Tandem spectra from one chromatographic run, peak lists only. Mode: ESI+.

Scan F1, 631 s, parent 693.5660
strong [over 40%] | 693.5664
weak [up to 10%] | 690.1606	691.1568

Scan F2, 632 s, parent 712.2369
strong [over 40%] | 708.5851	709.5888
medium [10 to 40%] | 710.5904
weak [up to 10%] | 309.2680	552.3293	644.4319	645.4340	709.1351	709.1732	710.1710

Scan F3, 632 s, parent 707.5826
strong [over 40%] | 707.5829
weak [up to 10%] | 495.2667	607.3910	663.4483	705.1290	705.5081	705.5608

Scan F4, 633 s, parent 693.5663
strong [over 40%] | 693.5661
weak [up to 10%] | 690.1577	691.1523

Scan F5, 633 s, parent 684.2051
strong [over 40%] | 239.0777	355.0600	359.0188	429.0821
medium [10 to 40%] | 221.0663	225.0249	341.0069	360.0200	430.0836	681.5647

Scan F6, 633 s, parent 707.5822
strong [over 40%] | 707.5822
weak [up to 10%] | 495.2657	551.3294	607.3890	663.4532	705.1356	705.5639

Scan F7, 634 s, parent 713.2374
strong [over 40%] | 709.5883	710.5901
medium [10 to 40%] | 309.2654	310.2696	644.4308	710.1681	711.5805
weak [up to 10%] | 645.4341	646.4356	711.1508

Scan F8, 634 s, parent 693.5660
strong [over 40%] | 693.5656

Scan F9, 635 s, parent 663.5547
strong [over 40%] | 663.5541
weak [up to 10%] | 661.5424

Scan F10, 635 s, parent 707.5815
strong [over 40%] | 707.5817
weak [up to 10%] | 310.2750	495.2610	551.3286	552.3308	607.3895	608.3986	663.4491	705.1353	705.5704

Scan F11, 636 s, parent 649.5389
strong [over 40%] | 649.5386

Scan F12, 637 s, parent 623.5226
strong [over 40%] | 623.5226
weak [up to 10%] | 331.9463	475.9897	477.9865	540.0054	541.0041	558.0167	620.5288	621.4518	621.5290

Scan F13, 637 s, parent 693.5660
strong [over 40%] | 693.5660
weak [up to 10%] | 559.1278	560.1307	615.5413	690.1595	690.4764	690.5741	691.1496	691.4642	691.5530

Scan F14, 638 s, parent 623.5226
strong [over 40%] | 623.5226
weak [up to 10%] | 309.2661	393.9625	455.9847	475.9894	477.9818	540.0048	620.5299	621.5360

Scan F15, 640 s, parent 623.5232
strong [over 40%] | 620.5307	623.5236
medium [10 to 40%] | 540.0034	621.5370
weak [up to 10%] | 309.2673	415.9640	455.9813	475.9883	477.9841	558.0151

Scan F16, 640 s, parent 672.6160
strong [over 40%] | 309.2664	669.5415
medium [10 to 40%] | 281.2341	307.2470	310.2708	335.2845	669.3306	669.4683	670.5410	672.6149

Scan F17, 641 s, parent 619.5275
strong [over 40%] | 619.5276
weak [up to 10%] | 393.9659	455.9857	475.9848	477.9884	540.0034	558.0167	616.5772	617.4625	617.5103

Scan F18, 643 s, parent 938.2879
strong [over 40%] | 237.0623	355.0606
medium [10 to 40%] | 284.9971	299.0500	356.0606	357.0582	359.0197	371.0919	429.0830	430.0845

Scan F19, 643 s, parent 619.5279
strong [over 40%] | 619.5275
weak [up to 10%] | 393.9621	475.9885	477.9845	540.0090	558.0132	617.5106

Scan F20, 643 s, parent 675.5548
strong [over 40%] | 675.5552
weak [up to 10%] | 365.2444	390.2892	607.3929	612.5426	672.4753	672.5746	672.9897	673.5567

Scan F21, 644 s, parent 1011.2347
strong [over 40%] | 447.0860	541.1186	943.2476	944.2498	945.2471	946.2460
medium [10 to 40%] | 448.0871	542.1168	543.1183	947.2476

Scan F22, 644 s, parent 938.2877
strong [over 40%] | 237.0620	355.0599	371.0921
medium [10 to 40%] | 299.0490	356.0608	357.0582	359.0189	429.0823	430.0835	445.1143

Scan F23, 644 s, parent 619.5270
strong [over 40%] | 619.5273
weak [up to 10%] | 393.9646	413.9703	415.9690	455.9777	475.9895	477.9868	540.0038	558.0125	617.5090

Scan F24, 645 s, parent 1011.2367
strong [over 40%] | 447.0862	541.1188	943.2452	944.2457	945.2463	946.2448
medium [10 to 40%] | 373.0631	448.0864	542.1188	947.2430

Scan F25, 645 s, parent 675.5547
strong [over 40%] | 675.5549
weak [up to 10%] | 269.2298	297.2668	309.2612	390.2924	672.4807	672.5523	672.6353	672.9860	673.5522

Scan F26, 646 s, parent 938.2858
strong [over 40%] | 237.0622	355.0604
medium [10 to 40%] | 284.9960	299.0492	356.0609	357.0587	359.0187	371.0921	429.0820	430.0821

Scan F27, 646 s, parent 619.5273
strong [over 40%] | 619.5270
weak [up to 10%] | 331.9474	393.9627	455.9874	475.9850	477.9828	540.0020	541.0078	558.0146	617.5070

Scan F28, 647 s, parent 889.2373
strong [over 40%] | 239.0779	299.0484	355.0599	359.0192	429.0819
medium [10 to 40%] | 149.0195	225.0247	341.0070	356.0605	430.0827

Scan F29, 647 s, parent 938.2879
strong [over 40%] | 237.0621	355.0605
medium [10 to 40%] | 284.9960	299.0494	356.0610	357.0592	359.0189	371.0923	429.0819	430.0832

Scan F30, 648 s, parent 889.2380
strong [over 40%] | 239.0783	299.0487	355.0601	359.0186	429.0827
medium [10 to 40%] | 225.0249	341.0073	356.0612	360.0197	430.0833

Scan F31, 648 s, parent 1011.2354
strong [over 40%] | 447.0855	541.1194	943.2468	944.2478	945.2482
medium [10 to 40%] | 448.0835	542.1187	543.1177	946.2456	947.2423

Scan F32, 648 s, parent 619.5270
strong [over 40%] | 619.5281
weak [up to 10%] | 125.9643	393.9659	413.9680	415.9606	475.9930	477.9860	540.0013	558.0165	617.5103

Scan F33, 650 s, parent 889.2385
strong [over 40%] | 239.0778	355.0602	359.0202	429.0824
medium [10 to 40%] | 149.0199	221.0659	225.0253	299.0493	341.0081	356.0599

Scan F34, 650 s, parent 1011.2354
strong [over 40%] | 541.1178	943.2483	944.2496	945.2484
medium [10 to 40%] | 447.0872	448.0847	521.1044	542.1168	615.1386	946.2460

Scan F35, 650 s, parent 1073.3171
strong [over 40%] | 355.0605	371.0923
medium [10 to 40%] | 299.0484	356.0609	357.0588	359.0199	372.0925	429.0822	430.0826	445.1149

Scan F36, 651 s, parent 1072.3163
strong [over 40%] | 355.0608	371.0926
medium [10 to 40%] | 299.0498	356.0608	357.0594	359.0200	372.0926	429.0832	430.0842	445.1152

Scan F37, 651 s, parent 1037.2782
strong [over 40%] | 239.0792	299.0484	355.0599
medium [10 to 40%] | 221.0666	225.0244	281.0375	356.0623	359.0189	415.0317	429.0828

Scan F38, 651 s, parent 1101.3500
strong [over 40%] | 541.1182	542.1182
medium [10 to 40%] | 355.0619	357.0575	467.0972	507.0901	543.1178	581.1170	615.1379	616.1423

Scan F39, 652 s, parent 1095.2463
strong [over 40%] | 239.0783	299.0508	355.0610	541.1188	1093.2460	1095.2468
medium [10 to 40%] | 429.0846	542.1169	581.1108	615.1403

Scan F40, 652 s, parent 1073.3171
strong [over 40%] | 355.0606	371.0923
medium [10 to 40%] | 223.0459	299.0489	356.0604	357.0585	359.0197	372.0924	429.0818	445.1135

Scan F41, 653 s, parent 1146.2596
strong [over 40%] | 541.1190	542.1192	1077.2710	1078.2693	1079.2689
medium [10 to 40%] | 467.0971	543.1177	581.1115	615.1384	1080.2676

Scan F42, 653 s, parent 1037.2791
strong [over 40%] | 239.0773	299.0485	355.0608
medium [10 to 40%] | 221.0659	225.0245	281.0368	356.0612	359.0192	415.0296	429.0821

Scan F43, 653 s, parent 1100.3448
strong [over 40%] | 355.0609	541.1177	542.1185
medium [10 to 40%] | 239.0777	299.0471	429.0831	467.0975	543.1158	581.1128	615.1416

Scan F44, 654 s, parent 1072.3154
strong [over 40%] | 355.0602	371.0924
medium [10 to 40%] | 299.0492	356.0602	357.0583	359.0189	372.0923	429.0821	430.0829	445.1133

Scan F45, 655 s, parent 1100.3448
strong [over 40%] | 355.0609	541.1186	542.1208
medium [10 to 40%] | 239.0809	299.0483	467.0974	543.1187	581.1103	615.1406	616.1383

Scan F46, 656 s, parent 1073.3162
strong [over 40%] | 355.0606	371.0919
medium [10 to 40%] | 299.0490	356.0616	357.0582	359.0190	372.0936	429.0822	430.0840	445.1146

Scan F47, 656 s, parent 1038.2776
strong [over 40%] | 239.0782	299.0492	355.0607
medium [10 to 40%] | 221.0660	225.0252	281.0374	356.0607	359.0190	415.0302	429.0819

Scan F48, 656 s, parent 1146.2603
strong [over 40%] | 541.1187	542.1204	1077.2689	1078.2719	1079.2716	1080.2708
medium [10 to 40%] | 543.1186	581.1119	615.1399	1081.2694

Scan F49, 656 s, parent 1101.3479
strong [over 40%] | 541.1198	542.1196	543.1166
medium [10 to 40%] | 355.0604	467.0983	507.0877	581.1137	615.1393	616.1419	617.1376

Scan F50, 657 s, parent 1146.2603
strong [over 40%] | 541.1191	542.1193	1077.2725	1078.2734	1079.2690	1080.2694
medium [10 to 40%] | 467.0980	543.1180	581.1128	615.1364

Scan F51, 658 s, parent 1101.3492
strong [over 40%] | 541.1200	542.1214
medium [10 to 40%] | 355.0627	467.0965	543.1174	581.1116	582.1133	615.1389	616.1429	617.1403

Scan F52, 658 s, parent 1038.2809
strong [over 40%] | 239.0766	299.0504	355.0602
medium [10 to 40%] | 167.0319	221.0648	281.0388	356.0573	359.0195	415.0325	429.0842

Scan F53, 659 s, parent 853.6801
strong [over 40%] | 853.6796
weak [up to 10%] | 284.9964	299.0489	309.2668	310.2785	355.0619	356.0642	357.0576	371.0856	851.7364

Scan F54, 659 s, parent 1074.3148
strong [over 40%] | 355.0601	356.0611	371.0923
medium [10 to 40%] | 299.0493	357.0579	359.0172	372.0941	429.0815	430.0858	445.1129

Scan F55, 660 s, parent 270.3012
strong [over 40%] | 270.3010
medium [10 to 40%] | 186.1998	226.2342
weak [up to 10%] | 83.0514	102.0975	133.0712	134.9760	230.1177	268.2519

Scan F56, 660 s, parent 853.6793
strong [over 40%] | 853.6801
weak [up to 10%] | 142.9115	309.2708	310.2694	355.0548	356.0638	357.0594	359.0176	783.5571	852.1020

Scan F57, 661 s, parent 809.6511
strong [over 40%] | 809.6507
weak [up to 10%] | 226.9286	309.2636	310.2621	555.2102	583.2473	676.4594	677.5140	745.5321	806.6038

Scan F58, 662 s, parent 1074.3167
strong [over 40%] | 355.0602	371.0929
medium [10 to 40%] | 299.0500	356.0610	357.0592	359.0177	372.0898	429.0822	430.0843	445.1146

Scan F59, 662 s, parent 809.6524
strong [over 40%] | 809.6517
weak [up to 10%] | 109.0702	184.8660	270.9672	309.2650	310.2704	583.2544	806.7126	807.5598	807.6608

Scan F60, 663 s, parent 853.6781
strong [over 40%] | 853.6799
medium [10 to 40%] | 355.0606
weak [up to 10%] | 284.9958	299.0605	356.0620	359.0212	719.5681	783.6464	851.5077	851.5670

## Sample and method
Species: Rivulariaceae (cyanobacteria)
Acquired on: maXis
Preparation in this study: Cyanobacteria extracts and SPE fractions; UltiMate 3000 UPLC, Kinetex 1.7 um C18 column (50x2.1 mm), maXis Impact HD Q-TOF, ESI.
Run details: method: C18 reversed phase LC-MS/MS, maXis Q-TOF, ESI
Title: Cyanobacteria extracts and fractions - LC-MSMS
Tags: Rivulariaceae, Cyanobacteria
